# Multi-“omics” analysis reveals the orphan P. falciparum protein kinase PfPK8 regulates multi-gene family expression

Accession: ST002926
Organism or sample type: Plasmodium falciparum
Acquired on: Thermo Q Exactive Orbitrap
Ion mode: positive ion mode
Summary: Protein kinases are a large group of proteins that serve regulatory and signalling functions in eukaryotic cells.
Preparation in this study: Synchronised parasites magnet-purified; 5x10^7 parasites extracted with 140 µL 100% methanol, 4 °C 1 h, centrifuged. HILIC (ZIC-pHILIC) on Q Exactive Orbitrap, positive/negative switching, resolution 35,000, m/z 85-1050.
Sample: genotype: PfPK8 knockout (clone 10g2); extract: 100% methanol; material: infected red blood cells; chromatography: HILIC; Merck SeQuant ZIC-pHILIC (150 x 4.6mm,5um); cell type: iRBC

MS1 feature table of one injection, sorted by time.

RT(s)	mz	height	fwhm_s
220	799.543	4.7e5	15
220	88.287	4.3e5	13
220	85.060	3.8e5	7
220	804.569	3.7e5	7
220	809.516	3.7e5	13
220	844.599	3.3e5	14
220	825.559	2.5e5	6
220	92.949	2.5e5	5
220	90.730	2.2e5	9
220	85.396	1.6e5	13
220	578.476	1.5e5	6
220	86.171	1.3e5	8
220	197.637	1.2e5	7
221	627.532	6.9e5	15
221	819.591	5.2e5	12
221	87.727	5.1e5	12
221	769.499	4.9e5	12
221	564.506	2.8e5	5
221	90.618	2.3e5	9
221	812.463	1.3e5	10
221	93.173	1.2e5	14
222	785.515	9.3e5	13
222	798.532	5.4e5	15
222	800.545	5.4e5	14
222	736.512	5.2e5	9
222	653.549	3.8e5	12
222	607.557	3.1e5	6
223	587.503	2.6e5	12
223	90.058	1.4e5	7
223	603.583	1.3e5	6
224	808.510	6.4e5	11
224	826.556	4.3e5	12
224	976.752	3.9e5	7
224	861.547	2.9e5	7
224	90.394	2.8e5	12
224	90.282	5.4e5	11
224	1075.306	4.9e5	12
224	1052.785	3.3e5	10
224	598.492	3.2e5	14
224	92.801	2.6e5	4
